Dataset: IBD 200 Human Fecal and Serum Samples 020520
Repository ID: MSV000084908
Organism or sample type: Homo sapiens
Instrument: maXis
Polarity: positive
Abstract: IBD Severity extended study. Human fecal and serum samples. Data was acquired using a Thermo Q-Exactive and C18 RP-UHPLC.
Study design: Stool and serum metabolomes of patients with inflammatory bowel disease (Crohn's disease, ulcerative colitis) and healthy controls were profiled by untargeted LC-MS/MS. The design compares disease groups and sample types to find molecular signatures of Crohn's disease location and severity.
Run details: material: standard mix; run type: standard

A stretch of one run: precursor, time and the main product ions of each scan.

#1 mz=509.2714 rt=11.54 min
{507.238 / 999; 256.257 / 508; 193.087 / 398; 507.325 / 360; 407.202 / 301; 163.071 / 297; 472.756 / 294; 90.976 / 280; 448.197 / 256; 447.221 / 242; 123.042 / 235; 260.102 / 232; 179.067 / 228; 237.110 / 225}

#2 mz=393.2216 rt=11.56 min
{391.204 / 999; 335.099 / 88; 291.150 / 79; 90.977 / 74; 237.109 / 73; 223.090 / 69; 337.152 / 57}

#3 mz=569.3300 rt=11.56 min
{567.284 / 999; 567.784 / 130; 538.287 / 123; 566.618 / 123; 566.554 / 110; 135.971 / 108; 551.259 / 104; 183.061 / 96; 481.263 / 96; 566.466 / 96; 83.015 / 86}

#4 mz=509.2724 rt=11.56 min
{123.041 / 999; 507.320 / 729; 507.235 / 616; 507.275 / 561; 438.230 / 458; 506.329 / 458; 375.124 / 453; 195.099 / 404; 249.104 / 374; 349.163 / 369; 477.218 / 369; 177.086 / 364; 447.215 / 355; 237.108 / 349}

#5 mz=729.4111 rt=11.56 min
{685.426 / 999; 686.428 / 488; 687.444 / 156; 727.352 / 74; 166.086 / 62; 89.059 / 59; 693.376 / 53; 555.859 / 50; 189.125 / 47; 177.115 / 46; 279.820 / 44; 375.248 / 43}

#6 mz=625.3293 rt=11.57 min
{622.019 / 999; 623.024 / 224; 540.001 / 156; 558.009 / 44; 623.301 / 41}

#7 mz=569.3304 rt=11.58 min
{567.291 / 999; 538.283 / 149; 237.107 / 135; 551.250 / 99; 147.001 / 80; 277.141 / 76; 567.620 / 74; 283.269 / 72; 158.965 / 71; 481.258 / 67; 193.086 / 65; 115.959 / 64; 182.083 / 63; 181.085 / 62}

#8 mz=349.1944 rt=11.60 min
{347.163 / 999; 193.082 / 482; 235.094 / 482; 293.133 / 464; 347.212 / 237; 179.063 / 230}

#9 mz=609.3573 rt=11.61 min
{607.325 / 999; 606.366 / 218; 283.261 / 216; 223.097 / 206; 133.084 / 165; 205.082 / 150; 365.184 / 135; 123.043 / 126; 481.265 / 114; 329.172 / 111; 64.978 / 106; 523.280 / 106; 251.126 / 104; 317.154 / 104}

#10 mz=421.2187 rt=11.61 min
{146.980 / 999; 418.202 / 927; 193.082 / 872; 404.216 / 727; 211.096 / 718; 376.206 / 718; 179.067 / 618; 363.173 / 581; 221.118 / 563; 365.177 / 518}

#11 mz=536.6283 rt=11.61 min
{282.279 / 999; 299.306 / 312; 534.581 / 236; 284.333 / 226; 123.044 / 200; 282.323 / 181; 283.278 / 169; 281.295 / 156; 477.221 / 151; 254.280 / 148; 319.145 / 136; 195.096 / 134; 237.115 / 127; 309.126 / 127}

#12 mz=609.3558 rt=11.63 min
{607.320 / 999; 525.280 / 312; 221.111 / 248; 261.108 / 202; 123.041 / 171; 606.392 / 148; 381.142 / 140; 291.152 / 139; 267.120 / 118; 423.186 / 117; 197.079 / 111; 283.263 / 108; 144.074 / 106; 410.210 / 106}

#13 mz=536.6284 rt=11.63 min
{282.279 / 999; 281.292 / 478; 534.576 / 475; 533.567 / 405; 283.275 / 402; 284.327 / 362; 283.314 / 266; 479.235 / 250; 299.305 / 238; 223.088 / 202; 455.236 / 195; 533.345 / 195; 138.064 / 190; 123.038 / 185}

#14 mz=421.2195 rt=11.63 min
{419.180 / 999; 221.055 / 772; 123.038 / 751; 361.197 / 654; 179.102 / 592; 419.229 / 586; 379.225 / 544; 363.183 / 537; 237.110 / 530; 405.217 / 510; 391.192 / 482; 419.259 / 475; 179.069 / 468; 223.092 / 462}

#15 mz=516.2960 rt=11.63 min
{513.282 / 999; 472.256 / 959; 137.056 / 783; 315.187 / 615; 513.217 / 591; 450.243 / 567; 175.034 / 559; 177.114 / 559; 470.222 / 528; 90.975 / 519; 216.919 / 519; 514.230 / 519; 89.060 / 503; 188.096 / 503}

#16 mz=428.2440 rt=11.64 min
{425.207 / 999; 426.212 / 861; 158.963 / 576; 237.107 / 528; 179.101 / 486; 426.363 / 465; 223.090 / 458; 339.142 / 458; 226.949 / 451; 267.118 / 444; 251.014 / 410; 353.193 / 402}

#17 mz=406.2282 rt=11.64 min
{237.109 / 999; 391.182 / 768; 353.119 / 449; 389.168 / 436; 223.093 / 397; 289.171 / 380; 277.138 / 362; 202.985 / 336; 163.073 / 323; 351.182 / 318; 404.203 / 318; 291.146 / 310; 347.183 / 301; 362.186 / 301}

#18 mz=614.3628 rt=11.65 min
{611.327 / 999; 612.323 / 383; 612.836 / 118; 353.158 / 109; 293.133 / 107; 237.109 / 104; 123.038 / 103; 295.155 / 103; 610.350 / 95; 267.116 / 94; 299.107 / 94; 349.195 / 94; 283.120 / 88; 220.980 / 86}

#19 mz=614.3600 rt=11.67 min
{611.338 / 999; 612.336 / 351; 612.311 / 303; 612.405 / 200; 181.085 / 138; 64.976 / 128; 612.838 / 120; 311.144 / 113; 612.546 / 112; 545.279 / 106; 439.196 / 103; 582.797 / 94; 277.134 / 90; 377.198 / 86}

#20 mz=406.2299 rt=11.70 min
{237.108 / 999; 349.161 / 931; 391.190 / 925; 221.079 / 676; 222.125 / 552; 273.107 / 552; 363.179 / 521; 347.251 / 490; 124.088 / 478; 289.138 / 478; 347.219 / 472; 179.103 / 459; 277.140 / 453; 339.134 / 447}

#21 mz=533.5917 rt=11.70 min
{158.963 / 999; 284.323 / 719; 282.280 / 603; 530.776 / 603; 531.382 / 581; 315.185 / 544; 131.005 / 449; 89.057 / 423; 299.306 / 412; 191.065 / 381; 365.189 / 381; 347.151 / 359; 465.226 / 354; 284.119 / 344}

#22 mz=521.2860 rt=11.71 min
{519.262 / 999; 209.078 / 290; 251.138 / 187; 451.203 / 187; 277.177 / 173; 158.964 / 160; 445.313 / 158; 90.976 / 144; 115.960 / 144; 179.068 / 142; 349.272 / 140; 507.236 / 140; 518.323 / 137; 482.250 / 130}

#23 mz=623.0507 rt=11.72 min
{539.994 / 999; 237.112 / 350; 558.008 / 331; 621.360 / 326; 621.412 / 320; 553.268 / 290; 352.934 / 277; 393.961 / 277; 331.950 / 266; 477.977 / 258; 475.991 / 233; 195.097 / 223; 295.150 / 214; 413.968 / 212}

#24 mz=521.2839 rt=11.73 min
{519.252 / 999; 451.212 / 376; 90.975 / 328; 519.353 / 320; 335.145 / 204; 193.086 / 191; 480.983 / 175; 266.100 / 169; 336.183 / 164; 359.113 / 161; 221.112 / 158; 349.178 / 156}

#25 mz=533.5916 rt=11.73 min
{282.280 / 999; 531.244 / 874; 531.383 / 515; 333.201 / 375; 530.771 / 364; 331.139 / 359; 530.271 / 328; 284.331 / 323; 365.104 / 317; 323.145 / 307; 502.227 / 296}

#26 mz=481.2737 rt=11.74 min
{479.240 / 999; 343.211 / 96; 353.184 / 88; 311.141 / 85; 479.749 / 83; 477.584 / 82; 410.267 / 80; 421.194 / 80; 437.221 / 78; 90.976 / 77; 223.100 / 75; 279.155 / 75; 224.094 / 71; 277.146 / 70}

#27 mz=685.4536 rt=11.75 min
{683.356 / 999; 614.344 / 846; 682.352 / 744; 683.633 / 744; 613.336 / 649; 349.183 / 518; 216.920 / 496; 158.960 / 489; 569.309 / 489; 681.594 / 489; 90.976 / 481; 648.847 / 481; 377.112 / 437; 166.088 / 416}

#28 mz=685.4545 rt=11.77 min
{613.331 / 999; 682.347 / 977; 614.334 / 789; 683.619 / 644; 263.024 / 637; 683.474 / 637; 179.068 / 622; 683.345 / 586; 295.114 / 550; 223.087 / 507; 179.105 / 500; 221.113 / 485; 226.951 / 449; 683.423 / 449}

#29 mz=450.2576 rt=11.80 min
{447.283 / 999; 447.213 / 592; 448.290 / 561; 447.340 / 491; 393.220 / 460; 209.074 / 442; 123.041 / 420; 237.102 / 415; 335.144 / 407; 417.209 / 380; 245.073 / 354; 158.962 / 336; 107.965 / 327; 193.083 / 327}

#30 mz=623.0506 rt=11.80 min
{621.401 / 999; 621.359 / 745; 177.108 / 555; 560.315 / 514; 553.266 / 416; 132.987 / 347; 620.356 / 347; 440.990 / 338; 621.317 / 315; 226.951 / 296; 311.141 / 296; 123.042 / 282; 450.241 / 273; 472.261 / 273}

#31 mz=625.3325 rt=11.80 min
{622.021 / 999; 623.023 / 254; 540.001 / 183; 623.317 / 57; 558.024 / 49; 123.042 / 47; 477.984 / 47}

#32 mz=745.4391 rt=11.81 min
{743.393 / 999; 613.331 / 565; 226.947 / 369; 419.194 / 330; 657.354 / 304; 569.325 / 274; 743.497 / 265; 560.344 / 256}

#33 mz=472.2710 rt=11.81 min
{158.961 / 999; 469.306 / 962; 197.077 / 952; 162.997 / 721; 404.966 / 684; 469.235 / 684; 470.192 / 666; 221.112 / 656; 405.131 / 647; 363.173 / 619; 137.131 / 610; 109.104 / 592; 293.138 / 555; 219.095 / 527}

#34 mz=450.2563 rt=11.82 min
{447.289 / 999; 447.212 / 742; 448.217 / 364; 435.216 / 345; 237.109 / 296; 333.160 / 278; 447.340 / 247; 418.204 / 238; 265.112 / 235; 391.213 / 232; 277.141 / 226; 305.134 / 223; 387.190 / 217; 435.326 / 217}

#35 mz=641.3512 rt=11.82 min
{604.323 / 999; 570.311 / 887; 639.296 / 763; 639.397 / 670; 638.604 / 590; 638.329 / 571; 283.261 / 465; 267.117 / 434; 313.306 / 416; 569.300 / 360}

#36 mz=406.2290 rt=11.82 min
{237.110 / 999; 391.182 / 942; 277.138 / 847; 404.312 / 776; 349.157 / 713; 404.189 / 503; 193.088 / 458; 179.071 / 445; 377.176 / 433; 360.321 / 414; 321.146 / 395; 223.104 / 388; 317.214 / 382; 375.195 / 375}

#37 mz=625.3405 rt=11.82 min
{622.023 / 999; 623.027 / 229; 540.000 / 108; 558.012 / 42}

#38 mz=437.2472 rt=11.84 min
{435.214 / 999; 435.172 / 233; 267.119 / 159; 123.042 / 128; 253.107 / 115; 111.040 / 114; 251.086 / 112; 235.134 / 108; 90.978 / 102; 138.051 / 92; 287.150 / 80; 365.148 / 78; 377.185 / 78; 181.045 / 77}

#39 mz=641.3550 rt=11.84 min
{639.319 / 999; 638.598 / 488; 483.224 / 260; 261.107 / 227; 570.313 / 224; 437.178 / 209; 538.281 / 191; 639.432 / 188}

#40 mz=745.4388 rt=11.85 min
{743.385 / 999; 569.317 / 402; 613.331 / 354; 326.977 / 335; 658.383 / 287; 614.334 / 282; 424.880 / 277}

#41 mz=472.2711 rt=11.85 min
{470.244 / 999; 395.167 / 764; 470.298 / 754; 469.206 / 735; 166.090 / 725; 469.286 / 725; 343.135 / 685; 197.077 / 676; 123.041 / 656; 303.188 / 656; 469.574 / 627; 353.187 / 597; 133.110 / 558; 142.128 / 558}

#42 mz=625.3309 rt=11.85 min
{622.021 / 999; 623.026 / 227; 540.002 / 140; 558.009 / 61}

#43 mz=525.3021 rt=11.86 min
{523.265 / 999; 522.592 / 522; 523.594 / 262; 494.264 / 163; 237.111 / 105; 163.075 / 104; 335.186 / 104; 337.191 / 83; 463.259 / 81; 123.040 / 73; 235.131 / 72; 211.092 / 69; 197.074 / 68; 494.775 / 68}

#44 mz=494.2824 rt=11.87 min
{491.295 / 999; 492.239 / 533; 253.101 / 485; 437.228 / 485; 175.036 / 457; 123.040 / 442; 492.324 / 438; 293.136 / 433; 235.097 / 423; 251.127 / 385; 295.147 / 385; 407.202 / 366; 207.095 / 362; 491.227 / 352}

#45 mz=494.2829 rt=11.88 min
{491.302 / 999; 492.299 / 613; 437.231 / 592; 197.077 / 587; 491.369 / 576; 428.235 / 513; 425.206 / 502; 457.237 / 492; 251.121 / 476; 491.220 / 423; 323.157 / 418; 235.124 / 412; 492.425 / 412; 123.040 / 407}

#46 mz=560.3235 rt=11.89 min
{226.951 / 999; 558.496 / 835; 557.635 / 743; 107.967 / 710; 557.295 / 611; 557.415 / 598; 558.289 / 558; 472.763 / 539; 311.145 / 526; 558.779 / 454; 287.103 / 427; 218.919 / 394}

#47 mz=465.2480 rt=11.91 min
{463.234 / 999; 237.109 / 874; 462.227 / 842; 463.208 / 748; 463.278 / 729; 407.199 / 697; 219.095 / 622; 463.375 / 603; 90.978 / 547; 299.048 / 534; 295.147 / 522; 419.220 / 459; 305.137 / 452; 261.045 / 440}

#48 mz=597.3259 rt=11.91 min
{594.305 / 999; 595.297 / 651; 595.349 / 302; 526.291 / 290; 311.314 / 287; 560.299 / 281; 365.185 / 263; 277.137 / 244; 527.294 / 235; 559.243 / 220; 90.976 / 214; 552.298 / 208; 237.109 / 205; 123.043 / 193}

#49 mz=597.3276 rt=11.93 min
{594.304 / 999; 595.287 / 899; 560.301 / 881; 526.288 / 503; 391.213 / 496; 351.173 / 467; 560.795 / 437; 309.138 / 432; 124.087 / 426; 158.969 / 426; 310.310 / 402; 123.038 / 390}

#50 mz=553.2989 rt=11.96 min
{550.621 / 999; 551.626 / 341; 551.273 / 261; 550.281 / 211; 482.260 / 169; 551.351 / 89; 265.104 / 86; 210.109 / 72; 381.182 / 64; 132.986 / 60; 279.122 / 58; 250.195 / 57; 251.123 / 57; 123.039 / 56}

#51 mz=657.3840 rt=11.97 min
{655.345 / 999; 654.349 / 257; 327.139 / 203; 655.592 / 179; 626.345 / 174; 647.845 / 142; 503.217 / 131; 374.109 / 124; 654.419 / 124; 569.317 / 120; 409.236 / 107; 525.281 / 107; 640.990 / 105}

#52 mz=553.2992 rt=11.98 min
{550.622 / 999; 551.627 / 813; 550.278 / 230; 551.277 / 193; 551.345 / 135; 482.250 / 108; 123.041 / 103; 193.083 / 101; 237.108 / 90; 355.067 / 89; 551.236 / 67; 132.987 / 66; 425.209 / 66; 181.079 / 62}

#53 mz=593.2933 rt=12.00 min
{525.289 / 999; 560.307 / 863; 526.287 / 501; 158.963 / 448; 123.043 / 356; 591.376 / 284; 265.114 / 243; 437.239 / 240; 527.281 / 224; 200.952 / 211; 107.966 / 205; 325.158 / 205; 217.104 / 186; 209.074 / 180}

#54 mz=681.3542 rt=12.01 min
{613.332 / 999; 679.447 / 423; 614.342 / 399; 123.041 / 225; 188.102 / 225; 133.087 / 211; 610.337 / 198; 327.670 / 193; 678.363 / 193; 237.106 / 180; 609.321 / 180; 681.347 / 177; 226.952 / 169; 216.921 / 166}

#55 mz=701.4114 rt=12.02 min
{699.367 / 999; 226.948 / 399; 355.069 / 321; 698.717 / 318; 443.221 / 299; 106.964 / 269; 362.923 / 266; 645.352 / 243; 318.169 / 240; 325.685 / 240; 670.863 / 234; 256.123 / 224; 699.477 / 214; 564.999 / 208}

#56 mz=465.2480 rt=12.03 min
{463.228 / 999; 179.066 / 507; 133.982 / 491; 80.946 / 444; 463.385 / 392; 351.140 / 382; 462.230 / 382; 123.039 / 371; 249.109 / 371; 337.116 / 350; 107.964 / 340; 333.124 / 329; 237.110 / 319; 79.052 / 309}

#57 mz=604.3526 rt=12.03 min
{601.339 / 999; 601.663 / 935; 601.492 / 774; 602.003 / 762; 574.304 / 606; 243.935 / 589; 209.078 / 508; 263.161 / 479; 216.919 / 468; 197.079 / 456; 251.126 / 456; 191.769 / 427; 400.991 / 399; 286.150 / 341}

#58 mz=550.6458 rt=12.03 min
{481.257 / 999; 548.611 / 346; 482.258 / 313; 516.283 / 293; 165.052 / 195; 90.976 / 188; 484.255 / 170; 517.280 / 164; 123.039 / 152; 507.270 / 147; 249.105 / 143; 478.200 / 131; 263.153 / 127; 323.137 / 117}

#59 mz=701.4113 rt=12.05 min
{699.375 / 999; 670.360 / 675; 670.863 / 452; 226.949 / 368; 144.076 / 344; 124.089 / 307; 250.800 / 290; 485.253 / 280; 216.919 / 250; 573.284 / 243; 158.965 / 226; 164.010 / 226; 323.150 / 223; 355.070 / 219}

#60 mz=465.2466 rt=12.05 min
{463.217 / 999; 295.147 / 806; 90.975 / 485; 391.205 / 485; 407.196 / 456; 319.134 / 397; 158.962 / 380; 327.136 / 362; 349.204 / 362; 237.107 / 356; 182.970 / 339; 431.291 / 333}

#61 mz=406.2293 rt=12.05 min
{404.189 / 999; 391.197 / 867; 349.179 / 757; 123.042 / 742; 351.174 / 687; 360.326 / 687; 345.190 / 640; 333.164 / 624; 179.069 / 585; 291.125 / 562; 323.147 / 546; 404.228 / 515; 107.964 / 500; 237.107 / 500}

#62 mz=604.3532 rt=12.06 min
{602.479 / 999; 601.323 / 791; 601.659 / 696; 216.920 / 687; 107.966 / 470; 601.266 / 375; 315.193 / 366; 601.479 / 307; 602.316 / 307; 601.998 / 303; 601.522 / 276; 516.782 / 258}

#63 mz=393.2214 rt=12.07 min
{391.204 / 999; 267.097 / 142; 64.981 / 122; 335.176 / 110}

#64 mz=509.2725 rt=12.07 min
{283.261 / 999; 507.279 / 790; 507.245 / 611; 267.117 / 577; 506.242 / 490; 335.186 / 480; 156.986 / 460; 209.082 / 398; 325.161 / 339; 372.169 / 339; 217.937 / 320; 438.230 / 320}

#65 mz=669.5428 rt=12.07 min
{655.108 / 999; 667.506 / 724; 667.328 / 631; 666.619 / 606; 611.434 / 562; 339.222 / 556; 239.089 / 537; 226.951 / 500; 516.284 / 481; 507.407 / 475; 200.952 / 443; 492.936 / 425; 216.917 / 381; 633.836 / 375}

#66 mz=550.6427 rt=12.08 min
{481.258 / 999; 516.279 / 771; 90.977 / 437; 123.042 / 407; 80.948 / 398; 295.112 / 316; 479.258 / 316; 226.949 / 273; 450.806 / 270; 548.609 / 261; 158.966 / 246; 209.078 / 237; 329.161 / 222; 516.772 / 200}

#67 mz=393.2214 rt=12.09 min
{391.205 / 999; 158.961 / 160; 254.140 / 123; 179.065 / 121; 334.039 / 119; 226.960 / 113; 237.106 / 111}

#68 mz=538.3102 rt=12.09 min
{536.606 / 999}

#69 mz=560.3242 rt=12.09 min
{557.303 / 999; 557.636 / 642; 200.950 / 407; 558.292 / 340; 226.950 / 311; 483.932 / 193; 315.125 / 185; 455.201 / 170; 471.303 / 170}

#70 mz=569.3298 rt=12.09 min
{567.298 / 999; 538.289 / 493; 158.963 / 417; 90.976 / 296; 567.797 / 258; 226.949 / 237; 251.126 / 185; 132.987 / 166; 538.791 / 166; 567.372 / 166; 404.112 / 157; 156.942 / 153; 239.907 / 153; 513.262 / 135}

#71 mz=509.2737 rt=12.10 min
{90.975 / 999; 64.975 / 640; 507.284 / 615; 507.323 / 574; 507.247 / 446; 371.799 / 430; 80.950 / 333; 389.804 / 323; 267.114 / 312; 435.167 / 297; 315.040 / 292; 477.746 / 292}

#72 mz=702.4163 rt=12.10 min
{670.367 / 999; 226.953 / 909; 670.875 / 843; 699.379 / 706; 90.976 / 632; 671.359 / 519; 700.386 / 507; 699.869 / 492; 449.234 / 390; 378.831 / 351; 298.174 / 336; 678.644 / 297; 302.873 / 293; 233.075 / 289}

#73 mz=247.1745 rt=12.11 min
{124.086 / 999; 148.086 / 182; 125.088 / 118; 107.060 / 93; 83.061 / 57; 149.086 / 44}

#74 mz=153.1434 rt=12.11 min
{111.090 / 999; 96.080 / 917; 125.107 / 760; 98.083 / 528; 69.069 / 169; 137.105 / 169; 124.096 / 137; 97.081 / 119; 83.057 / 85; 108.072 / 84; 79.053 / 79; 109.075 / 79; 123.092 / 77; 99.081 / 75}

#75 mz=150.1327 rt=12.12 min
{107.071 / 999; 111.090 / 420; 106.064 / 416; 125.106 / 358; 122.095 / 270; 96.081 / 264; 120.080 / 224; 98.084 / 174; 123.094 / 165; 135.099 / 139; 137.105 / 93; 79.054 / 92; 134.096 / 92; 64.927 / 80}

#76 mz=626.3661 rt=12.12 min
{623.020 / 999; 624.023 / 355; 624.665 / 165; 226.949 / 146; 216.919 / 108; 601.661 / 104; 623.322 / 95; 422.873 / 89; 624.328 / 89; 218.924 / 83; 158.963 / 79; 569.323 / 76; 352.893 / 69; 624.597 / 69}

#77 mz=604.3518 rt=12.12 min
{601.657 / 999; 602.001 / 588; 601.323 / 453; 200.950 / 438; 262.918 / 314; 398.885 / 295; 226.953 / 287; 336.924 / 283; 581.314 / 214; 602.481 / 187; 158.963 / 181; 602.517 / 168; 330.904 / 166; 602.328 / 164}

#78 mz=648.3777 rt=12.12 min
{645.689 / 999; 645.351 / 768; 226.949 / 708; 646.014 / 590; 625.664 / 390; 532.740 / 352; 625.332 / 348; 216.920 / 344; 622.993 / 295; 646.827 / 288; 633.531 / 280; 356.905 / 276; 626.323 / 254; 320.859 / 250}

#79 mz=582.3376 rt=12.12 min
{226.952 / 999; 557.630 / 789; 557.307 / 754; 557.967 / 470; 580.315 / 431; 558.304 / 393; 216.920 / 354; 556.621 / 291; 158.963 / 288; 252.874 / 288; 497.273 / 284; 579.353 / 284; 568.068 / 268; 166.085 / 264}

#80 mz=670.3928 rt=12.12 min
{226.947 / 999; 668.355 / 611; 668.692 / 496; 158.962 / 402; 362.919 / 342; 645.685 / 327; 666.865 / 284; 216.914 / 270; 336.929 / 258; 542.613 / 258; 144.075 / 253; 655.119 / 238; 534.863 / 224; 666.672 / 221}

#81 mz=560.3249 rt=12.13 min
{557.302 / 999; 557.634 / 993; 557.972 / 573; 226.950 / 448; 558.304 / 291; 288.920 / 213; 218.920 / 119; 90.978 / 116; 200.952 / 104; 158.965 / 94; 542.622 / 84; 558.633 / 68; 537.279 / 62; 513.270 / 61}

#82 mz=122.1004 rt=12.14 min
{106.064 / 999; 120.079 / 701; 79.053 / 428; 107.071 / 360; 77.038 / 325; 105.043 / 94; 92.049 / 94; 94.064 / 73; 80.049 / 59; 81.068 / 47; 78.042 / 46}

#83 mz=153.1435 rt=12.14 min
{111.091 / 999; 96.080 / 761; 98.082 / 457; 125.106 / 440; 137.105 / 195; 123.091 / 192; 112.094 / 156; 97.079 / 143; 83.059 / 107; 107.069 / 97; 138.111 / 94; 108.075 / 85; 109.073 / 73; 79.052 / 66}

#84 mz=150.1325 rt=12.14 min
{107.072 / 999; 106.064 / 572; 111.090 / 343; 122.095 / 328; 96.080 / 284; 125.106 / 217; 98.083 / 203; 137.106 / 135; 92.048 / 120; 79.053 / 106; 120.079 / 100; 134.095 / 87; 135.102 / 76; 123.091 / 70}

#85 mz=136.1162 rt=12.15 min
{121.087 / 999; 120.079 / 878; 106.063 / 512; 64.927 / 293; 108.077 / 171; 134.096 / 148; 107.070 / 143; 77.037 / 142; 93.055 / 136; 79.052 / 106; 122.090 / 97; 93.069 / 91; 105.058 / 81; 92.047 / 69}

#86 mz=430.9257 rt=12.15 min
{90.975 / 999; 158.962 / 664; 226.950 / 223; 268.056 / 60; 224.937 / 46}

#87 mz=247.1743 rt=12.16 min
{124.086 / 999; 148.087 / 169; 107.060 / 110; 83.060 / 73; 125.089 / 68; 165.114 / 43}

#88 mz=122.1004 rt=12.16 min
{106.065 / 999; 79.054 / 564; 107.072 / 462; 120.080 / 407; 77.038 / 216; 105.045 / 118; 78.037 / 108; 92.049 / 96; 80.050 / 80; 93.058 / 54; 94.066 / 52; 91.054 / 50; 95.047 / 50; 103.054 / 44}

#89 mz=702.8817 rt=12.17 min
{226.950 / 999; 158.963 / 264; 362.922 / 216; 144.077 / 180; 177.110 / 178; 133.086 / 160; 90.976 / 148; 89.059 / 147; 684.369 / 121; 188.101 / 107; 699.390 / 102; 294.939 / 101; 670.372 / 100; 699.031 / 93}

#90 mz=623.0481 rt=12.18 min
{540.007 / 999; 477.992 / 503; 558.017 / 319; 413.976 / 244; 475.993 / 215; 455.990 / 189; 415.976 / 180; 393.969 / 174; 541.014 / 133; 290.929 / 112; 353.953 / 91; 331.957 / 84; 351.960 / 77; 289.942 / 74}

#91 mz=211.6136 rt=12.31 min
{84.960 / 999; 158.928 / 215; 140.917 / 110; 90.905 / 101; 131.931 / 100; 112.922 / 70; 113.964 / 68; 114.951 / 63; 130.933 / 56; 158.058 / 49; 160.981 / 46}

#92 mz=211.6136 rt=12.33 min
{84.960 / 999; 125.987 / 120; 131.930 / 109; 158.928 / 100; 140.918 / 68; 88.951 / 67; 114.999 / 50; 207.876 / 50; 132.961 / 48; 153.895 / 48; 130.934 / 47; 194.954 / 47; 87.957 / 47; 102.972 / 45}

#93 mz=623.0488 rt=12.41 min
{540.007 / 999; 477.991 / 377; 558.019 / 328; 475.995 / 230; 393.972 / 177; 455.987 / 173; 415.973 / 132; 413.981 / 106; 541.008 / 105; 331.953 / 82; 351.963 / 71; 457.984 / 57; 373.966 / 45}

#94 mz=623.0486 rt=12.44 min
{540.007 / 999; 558.016 / 383; 477.990 / 320; 393.970 / 192; 475.994 / 162; 455.988 / 152; 413.978 / 126; 415.973 / 125; 331.954 / 93; 541.005 / 92; 457.985 / 61; 269.938 / 47}
